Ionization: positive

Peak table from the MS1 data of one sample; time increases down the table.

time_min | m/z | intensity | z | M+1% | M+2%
16.25 | 650.624 | 1.0e2 | - | - | -
16.25 | 447.345 | 1.0e2 | - | - | -
16.25 | 545.454 | 9.7e1 | - | - | -
16.25 | 519.442 | 9.7e1 | - | - | -
16.25 | 575.511 | 9.6e1 | - | - | -
16.25 | 459.344 | 9.3e1 | - | - | -
16.25 | 595.574 | 9.2e1 | - | - | -
16.25 | 670.568 | 9.0e1 | - | - | -
16.25 | 516.429 | 8.9e1 | - | - | -
16.25 | 475.380 | 8.7e1 | - | - | -
16.25 | 638.627 | 8.4e1 | - | - | -
16.25 | 502.409 | 7.7e1 | - | - | -
16.25 | 541.433 | 6.8e1 | - | - | -
16.25 | 313.227 | 5.7e1 | - | - | -
16.25 | 291.247 | 5.4e1 | - | - | -
16.25 | 458.346 | 5.1e1 | - | - | -
16.25 | 368.295 | 4.6e1 | - | - | -
16.25 | 655.532 | 4.6e1 | - | - | -
16.26 | 596.585 | 1.1e2 | - | - | -
16.26 | 642.562 | 1.1e2 | - | - | -
16.26 | 425.351 | 9.4e1 | - | - | -
16.26 | 451.379 | 8.0e1 | - | - | -
16.26 | 640.556 | 7.7e1 | - | - | -
16.26 | 486.382 | 7.1e1 | - | - | -
16.26 | 448.364 | 6.3e1 | - | - | -
16.26 | 217.105 | 5.9e1 | - | - | -
16.26 | 462.391 | 4.8e1 | - | - | -
16.26 | 461.261 | 3.6e1 | - | - | -
16.26 | 395.332 | 3.5e1 | - | - | -
16.26 | 341.273 | 3.1e1 | - | - | -
16.27 | 485.370 | 1.2e2 | - | - | -
16.27 | 630.567 | 1.1e2 | - | - | -
16.27 | 379.295 | 1.1e2 | - | - | -
16.27 | 539.507 | 1.0e2 | - | - | -
16.27 | 607.574 | 1.0e2 | - | - | -
16.27 | 466.415 | 9.9e1 | - | - | -
16.27 | 646.603 | 9.8e1 | 1 | 63 | -
16.27 | 452.393 | 9.7e1 | - | - | -
16.27 | 642.191 | 9.3e1 | - | - | -
16.27 | 676.633 | 8.5e1 | - | - | -
16.27 | 527.412 | 8.4e1 | - | - | -
16.27 | 569.565 | 6.9e1 | - | - | -
16.27 | 486.390 | 6.0e1 | - | - | -
16.27 | 349.282 | 4.8e1 | - | - | -
16.28 | 518.443 | 9.5e1 | - | - | -
16.28 | 698.423 | 6.5e1 | - | - | -
16.28 | 470.445 | 5.8e1 | - | - | -
16.28 | 969.643 | 5.4e1 | - | - | -
16.28 | 352.297 | 4.7e1 | - | - | -
16.28 | 758.570 | 3.6e1 | - | - | -
16.29 | 605.555 | 1.2e2 | - | - | -
16.29 | 443.320 | 8.0e1 | - | - | -
16.29 | 623.593 | 7.5e1 | - | - | -
16.29 | 633.570 | 7.3e1 | - | - | -
16.29 | 408.350 | 6.7e1 | - | - | -
16.29 | 367.297 | 6.7e1 | - | - | -
16.29 | 703.532 | 6.3e1 | - | - | -
16.29 | 678.652 | 6.3e1 | - | - | -
16.29 | 474.379 | 5.9e1 | - | - | -
16.29 | 223.983 | 4.5e1 | - | - | -
16.29 | 665.640 | 4.2e1 | - | - | -
16.29 | 434.356 | 3.8e1 | - | - | -
16.29 | 500.504 | 3.6e1 | - | - | -
16.29 | 499.492 | 3.5e1 | - | - | -
16.30 | 497.471 | 6.4e1 | - | - | -
16.30 | 426.380 | 4.9e1 | - | - | -
16.30 | 584.589 | 4.3e1 | - | - | -
16.30 | 716.528 | 4.1e1 | - | - | -
16.30 | 460.359 | 4.0e1 | - | - | -
16.30 | 410.336 | 1.2e2 | - | - | -
16.30 | 512.495 | 1.1e2 | - | - | -
16.30 | 511.477 | 8.4e1 | - | - | -
16.30 | 964.678 | 6.8e1 | - | - | -
16.30 | 103.957 | 6.0e1 | - | - | -
16.30 | 555.553 | 5.6e1 | - | - | -
16.30 | 527.524 | 4.4e1 | - | - | -
16.30 | 645.596 | 4.4e1 | - | - | -
16.31 | 689.252 | 1.2e2 | - | - | -
16.31 | 645.224 | 1.0e2 | - | - | -
16.31 | 678.264 | 8.3e1 | - | - | -
16.31 | 646.251 | 8.3e1 | - | - | -
16.31 | 705.245 | 8.1e1 | - | - | -
16.31 | 1277.488 | 6.0e1 | - | - | -
16.31 | 692.672 | 5.3e1 | - | - | -
16.31 | 514.413 | 5.2e1 | - | - | -
16.31 | 1251.486 | 4.1e1 | - | - | -
16.31 | 467.341 | 3.9e1 | - | - | -
16.32 | 621.253 | 1.1e2 | - | - | -
16.32 | 663.196 | 1.1e2 | 1 | 67 | -
16.32 | 694.266 | 1.0e2 | - | - | -
16.32 | 571.447 | 9.9e1 | - | - | -
16.32 | 701.258 | 7.4e1 | - | - | -
16.32 | 687.247 | 6.8e1 | - | - | -
16.32 | 611.035 | 6.7e1 | - | - | -
16.32 | 1820.800 | 5.2e1 | - | - | -
16.32 | 627.527 | 5.1e1 | - | - | -
16.32 | 402.289 | 3.4e1 | - | - | -
16.33 | 1261.512 | 1.2e2 | 1 | 75 | -
16.33 | 609.033 | 9.7e1 | - | - | -
16.33 | 1245.513 | 8.9e1 | - | - | -
16.33 | 695.259 | 5.7e1 | - | - | -
16.33 | 712.271 | 4.9e1 | - | - | -
16.33 | 691.659 | 3.5e1 | - | - | -
16.33 | 775.177 | 3.4e1 | - | - | -
16.34 | 645.232 | 1.1e2 | - | - | -
16.34 | 1229.515 | 1.0e2 | 1 | 92 | -
16.34 | 608.834 | 1.0e2 | - | - | -
16.34 | 606.831 | 7.3e1 | - | - | -
16.34 | 965.687 | 5.5e1 | - | - | -
16.34 | 658.274 | 4.6e1 | - | - | -
16.34 | 696.274 | 3.9e1 | - | - | -
16.35 | 561.479 | 1.1e2 | - | - | -
16.35 | 558.483 | 7.8e1 | - | - | -
16.35 | 685.248 | 6.6e1 | - | - | -
16.35 | 652.657 | 4.3e1 | - | - | -
16.35 | 445.307 | 1.1e2 | - | - | -
16.35 | 366.314 | 1.0e2 | - | - | -
16.35 | 543.430 | 7.7e1 | - | - | -
16.35 | 336.295 | 6.8e1 | - | - | -
16.35 | 505.432 | 6.5e1 | - | - | -
16.35 | 436.376 | 6.3e1 | - | - | -
16.35 | 605.265 | 4.2e1 | - | - | -
16.36 | 492.440 | 9.0e1 | - | - | -
16.36 | 291.249 | 6.1e1 | - | - | -
16.36 | 996.580 | 5.4e1 | - | - | -
16.36 | 484.479 | 5.3e1 | - | - | -
16.36 | 555.430 | 5.0e1 | - | - | -
16.36 | 542.549 | 3.8e1 | - | - | -
16.36 | 584.598 | 3.7e1 | - | - | -
16.37 | 925.599 | 9.8e1 | - | - | -
16.37 | 583.577 | 6.7e1 | - | - | -
16.37 | 682.592 | 6.6e1 | - | - | -
16.37 | 947.473 | 6.4e1 | - | - | -
16.37 | 422.364 | 4.9e1 | - | - | -
16.37 | 409.348 | 4.5e1 | - | - | -
16.37 | 412.369 | 3.3e1 | - | - | -
16.38 | 900.494 | 1.3e2 | - | - | -
16.38 | 556.431 | 1.3e2 | - | - | -
16.38 | 648.616 | 1.1e2 | - | - | -
16.38 | 491.400 | 9.2e1 | - | - | -
16.38 | 925.615 | 8.9e1 | - | - | -
16.38 | 905.461 | 7.5e1 | - | - | -
16.38 | 515.412 | 7.3e1 | - | - | -
16.38 | 703.519 | 7.1e1 | - | - | -
16.38 | 488.387 | 7.0e1 | - | - | -
16.38 | 934.503 | 6.5e1 | - | - | -
16.38 | 820.440 | 6.4e1 | - | - | -
16.38 | 640.550 | 6.1e1 | - | - | -
16.39 | 531.406 | 1.3e2 | - | - | -
16.39 | 563.501 | 1.2e2 | - | - | -
16.39 | 455.381 | 1.1e2 | - | - | -
16.39 | 615.478 | 1.0e2 | - | - | -
16.39 | 624.612 | 8.4e1 | - | - | -
16.39 | 499.387 | 8.0e1 | - | - | -
16.39 | 540.428 | 7.9e1 | - | - | -
16.39 | 463.383 | 7.6e1 | - | - | -
16.39 | 970.574 | 7.2e1 | - | - | -
16.39 | 854.453 | 7.2e1 | - | - | -
16.39 | 941.567 | 7.1e1 | - | - | -
16.39 | 462.381 | 7.0e1 | - | - | -
16.39 | 672.520 | 6.4e1 | - | - | -
16.39 | 421.336 | 5.5e1 | - | - | -
16.39 | 897.563 | 5.5e1 | - | - | -
16.39 | 471.358 | 4.3e1 | - | - | -
16.40 | 498.385 | 1.3e2 | - | - | -
16.40 | 881.579 | 1.3e2 | - | - | -
16.40 | 549.485 | 1.2e2 | - | - | -
16.40 | 492.429 | 1.0e2 | - | - | -
16.40 | 599.496 | 9.3e1 | - | - | -
16.40 | 498.490 | 8.1e1 | 1 | 38 | -
16.40 | 586.515 | 7.9e1 | - | - | -
16.40 | 597.485 | 7.9e1 | - | - | -
16.40 | 467.409 | 7.3e1 | - | - | -
16.40 | 712.609 | 6.6e1 | - | - | -
16.40 | 377.291 | 6.5e1 | - | - | -
16.40 | 569.444 | 5.2e1 | - | - | -
16.40 | 402.281 | 4.9e1 | - | - | -
16.40 | 677.627 | 4.7e1 | - | - | -
16.40 | 434.362 | 4.6e1 | - | - | -
16.40 | 486.373 | 4.6e1 | - | - | -
16.41 | 560.488 | 1.3e2 | - | - | -
16.41 | 833.608 | 1.3e2 | 1 | 52 | -
16.41 | 545.453 | 9.8e1 | - | - | -
16.41 | 589.523 | 9.6e1 | - | - | -
16.41 | 611.501 | 7.4e1 | - | - | -
16.41 | 411.350 | 7.1e1 | - | - | -
16.41 | 478.409 | 7.0e1 | - | - | -
16.41 | 541.409 | 6.9e1 | - | - | -
16.41 | 476.393 | 6.2e1 | - | - | -
16.41 | 661.615 | 5.7e1 | - | - | -
16.41 | 878.641 | 5.1e1 | - | - | -
16.41 | 408.345 | 5.1e1 | - | - | -
16.41 | 433.341 | 4.4e1 | - | - | -
16.41 | 389.270 | 3.9e1 | - | - | -
16.41 | 731.573 | 3.7e1 | - | - | -
16.41 | 610.600 | 9.9e1 | - | - | -
16.41 | 621.597 | 8.8e1 | - | - | -
16.41 | 501.385 | 8.7e1 | - | - | -
16.41 | 660.620 | 8.5e1 | - | - | -
16.41 | 674.621 | 8.1e1 | - | - | -
